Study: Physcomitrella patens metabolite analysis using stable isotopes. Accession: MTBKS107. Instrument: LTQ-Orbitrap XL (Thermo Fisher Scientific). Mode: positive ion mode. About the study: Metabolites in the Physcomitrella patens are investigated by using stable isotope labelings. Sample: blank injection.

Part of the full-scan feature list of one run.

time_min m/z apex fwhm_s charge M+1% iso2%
25.24 290.232 4.3e3 20 - - -
25.28 227.164 6.5e3 15 - - -
25.28 300.024 4.9e3 143 - - -
25.32 760.218 4.1e3 292 - - -
25.37 338.217 3.9e3 136 - - -
25.41 119.013 1.5e4 323 - - -
25.41 145.035 3.9e3 560 - - -
25.45 110.521 4.6e3 17 - - -
25.49 152.017 5.1e3 123 - - -
25.61 460.034 8.6e3 143 - - -
25.61 368.228 4.4e3 59 - - -
25.61 578.387 4.2e3 25 - - -
25.61 228.159 3.9e3 12 - - -
25.65 195.092 5.5e3 37 - - -
25.65 578.287 5.3e3 25 - - -
25.65 223.057 4.8e3 86 - - -
25.65 353.022 4.1e3 167 - - -
25.65 110.008 4.0e3 32 - - -
25.69 438.332 3.1e4 20 1 23 -
25.69 110.521 4.4e3 12 - - -
25.73 252.046 2.1e4 387 - - -
25.73 152.017 5.7e3 22 - - -
25.78 265.104 1.4e4 914 - - -
25.78 431.080 9.7e3 97 - - -
25.78 211.133 5.0e3 78 - - -
25.78 226.159 4.7e3 34 - - -
25.78 196.909 4.2e3 440 - - -
25.78 555.175 4.1e3 286 - - -
25.82 300.180 1.5e4 39 - - -
25.82 358.295 9.7e3 10 - - -
25.86 272.149 6.2e3 32 - - -
25.90 110.522 5.9e3 34 - - -
25.90 286.165 4.2e3 39 - - -
25.90 578.394 4.0e3 22 - - -
25.94 314.196 8.5e3 30 - - -
25.98 246.170 1.7e4 34 - - -
25.98 284.058 1.7e4 12 - - -
25.98 834.237 8.2e3 655 - - -
25.98 190.995 5.9e3 64 - - -
26.02 229.143 5.0e3 49 - - -
26.02 201.112 4.7e3 32 - - -
26.02 218.138 4.5e3 37 - - -
26.06 316.212 1.3e4 22 - - -
26.19 362.217 1.4e4 163 1 21 -
26.23 248.164 8.0e3 12 - - -
26.23 223.073 3.9e3 54 - - -
26.27 394.207 9.3e3 20 - - -
26.27 359.170 8.6e3 17 - - -
26.35 208.190 2.7e4 12 - - -
26.35 180.159 1.9e4 15 - - -
26.35 169.977 1.3e4 404 - - -
26.39 107.070 1.3e4 15 - - -
26.39 334.186 4.6e3 200 - - -
26.51 480.207 7.7e3 12 - - -
26.60 110.522 5.1e3 29 - - -
26.64 354.285 1.4e4 34 1 19 -
26.64 274.165 1.4e4 34 - - -
26.64 233.983 5.7e3 63 - - -
26.64 195.092 4.8e3 20 - - -
26.67 191.953 4.4e3 110 - - -
26.67 217.956 4.1e3 68 - - -
26.72 326.253 2.4e4 27 1 18 -
26.72 235.154 5.0e3 41 - - -
26.72 908.256 4.5e3 282 - - -
26.76 578.313 5.1e3 27 - - -
26.76 207.029 4.2e3 144 - - -
26.84 286.201 3.8e3 73 - - -
26.84 223.053 3.8e3 32 - - -
26.84 257.138 3.8e3 121 - - -
26.88 198.149 2.0e4 10 - - -
26.88 355.230 7.3e3 100 - - -
26.88 163.990 3.8e3 44 - - -
26.92 302.196 2.7e4 39 1 19 -
26.92 280.211 5.9e3 32 - - -
26.96 195.083 8.2e3 46 - - -
26.96 186.149 7.7e3 19 - - -
26.96 231.206 7.4e3 15 - - -
26.96 374.217 7.0e3 381 - - -
27.00 223.058 7.7e3 46 - - -
27.00 269.138 3.9e3 73 - - -
27.04 252.221 4.6e3 12 - - -
27.08 238.201 1.8e4 24 - - -
27.08 133.086 1.3e4 12 - - -
27.08 174.128 1.0e4 974 - - -
27.08 145.122 7.3e3 22 - - -
27.08 198.171 5.6e3 58 - - -
27.08 130.086 4.4e3 46 - - -
27.12 159.006 6.3e3 880 - - -
27.12 207.153 5.1e3 12 - - -
27.20 304.175 1.5e4 51 - - -
27.20 260.089 4.3e3 109 - - -
27.24 274.201 1.9e4 41 - - -
27.28 223.067 9.2e3 31 - - -
27.28 223.059 8.8e3 27 - - -
27.28 195.084 7.8e3 27 - - -
27.32 422.337 2.3e4 22 1 23 -
27.32 440.348 8.6e3 17 - - -
27.32 366.248 8.4e3 34 - - -
27.32 110.522 5.8e3 36 - - -
27.32 436.309 4.7e3 70 - - -
27.36 316.211 1.2e4 60 - - -
27.36 159.964 4.8e3 95 - - -
27.40 245.988 1.3e4 110 - - -
27.44 188.621 4.0e3 713 - - -
27.48 494.223 1.7e4 12 - - -
27.48 289.042 1.3e4 134 - - -
27.48 102.034 5.5e3 222 - - -
27.52 477.196 1.2e4 10 - - -
27.52 578.190 4.4e3 22 - - -
27.52 336.012 4.0e3 324 - - -
27.60 150.058 4.1e3 80 - - -
27.64 410.274 7.0e3 15 - - -
27.64 382.243 4.8e3 17 - - -
27.68 132.003 1.9e4 1094 - - -
27.72 296.243 3.0e4 15 1 13 -
27.72 290.196 2.7e4 36 1 15 -
27.72 268.212 2.5e4 12 - - -
27.72 198.167 5.5e3 150 - - -
27.72 473.995 4.2e3 10 - - -
27.72 269.174 4.0e3 131 - - -
27.76 432.969 6.1e3 19 - - -
27.76 198.164 4.6e3 123 - - -
27.80 354.932 3.8e3 208 - - -
27.93 426.269 5.9e3 19 - - -
27.97 332.170 3.9e3 34 - - -
28.01 113.964 3.3e4 1108 - - -
28.01 360.238 1.5e4 56 1 20 -
28.01 272.185 8.2e3 34 - - -
28.01 139.988 4.0e3 398 - - -
28.05 304.211 1.2e4 61 - - -
28.05 360.201 1.2e4 32 - - -
28.05 578.387 4.0e3 99 - - -
28.09 195.092 6.7e3 22 - - -
28.13 300.180 4.7e3 188 - - -
28.13 259.154 4.0e3 41 - - -
28.13 368.264 4.0e3 238 - - -
28.21 242.073 4.0e3 159 - - -
28.29 223.060 1.6e4 17 - - -
28.29 195.084 1.3e4 10 - - -
28.37 286.165 6.8e3 17 - - -
28.37 262.201 5.7e3 36 - - -
28.45 335.012 2.4e4 356 - - -
28.45 377.038 4.8e3 127 - - -
28.45 188.632 4.3e3 270 - - -
28.45 176.972 3.9e3 219 - - -
28.57 110.522 5.9e3 75 - - -
28.69 190.995 9.6e3 48 - - -
28.73 173.030 2.3e4 1098 - - -
28.73 241.074 2.3e4 283 - - -
28.73 347.085 6.1e3 278 - - -
28.73 534.052 5.3e3 105 - - -
28.73 178.009 4.8e3 127 - - -
28.73 309.206 4.7e3 207 - - -
28.73 339.991 4.0e3 125 - - -
28.77 371.224 4.3e3 207 - - -
28.81 223.071 7.6e3 17 - - -
28.85 274.165 9.7e3 19 - - -
29.01 219.174 9.9e3 12 - - -
29.09 223.067 1.7e4 60 - - -
29.09 348.201 9.4e3 159 - - -
29.09 195.090 9.1e3 38 - - -
29.09 195.084 8.5e3 43 - - -
29.17 306.058 1.3e4 334 - - -
29.17 168.513 3.9e3 31 - - -
29.21 318.227 2.4e4 31 - - -
29.21 273.169 6.1e3 24 - - -
29.21 422.238 5.5e3 24 - - -
29.21 478.228 4.1e3 12 - - -
29.25 230.175 2.5e4 10 - - -
29.25 275.233 9.3e3 10 - - -
29.25 324.238 6.1e3 62 - - -
29.25 506.259 4.2e3 22 - - -
29.29 322.237 5.0e3 17 - - -
29.33 344.206 5.9e3 349 - - -
29.41 384.295 1.8e4 26 1 22 -
29.41 122.964 1.1e4 513 - - -
29.41 276.217 4.4e3 24 - - -
29.41 578.353 4.0e3 69 - - -
29.41 378.035 3.8e3 127 - - -
29.45 348.238 1.6e4 98 1 21 -
29.45 294.242 1.6e4 10 - - -
29.45 367.269 8.6e3 26 - - -
29.45 195.084 8.0e3 33 - - -
29.45 412.326 5.4e3 36 - - -
29.45 109.022 5.1e3 96 - - -
29.45 188.628 4.3e3 733 - - -
29.45 229.143 4.2e3 67 - - -
29.49 219.174 8.3e3 9 - - -
29.53 111.020 1.4e4 523 - - -
29.57 110.522 5.1e3 53 - - -
29.57 311.037 4.6e3 251 - - -
29.57 168.513 4.4e3 19 - - -
29.57 342.227 4.0e3 38 - - -
29.57 286.201 4.0e3 103 - - -
29.57 392.300 3.8e3 60 - - -
29.61 316.248 9.0e3 24 - - -
29.61 253.179 6.0e3 36 - - -
29.65 226.060 8.8e3 310 - - -
29.69 223.073 4.5e3 55 - - -
29.73 320.243 6.2e3 38 - - -
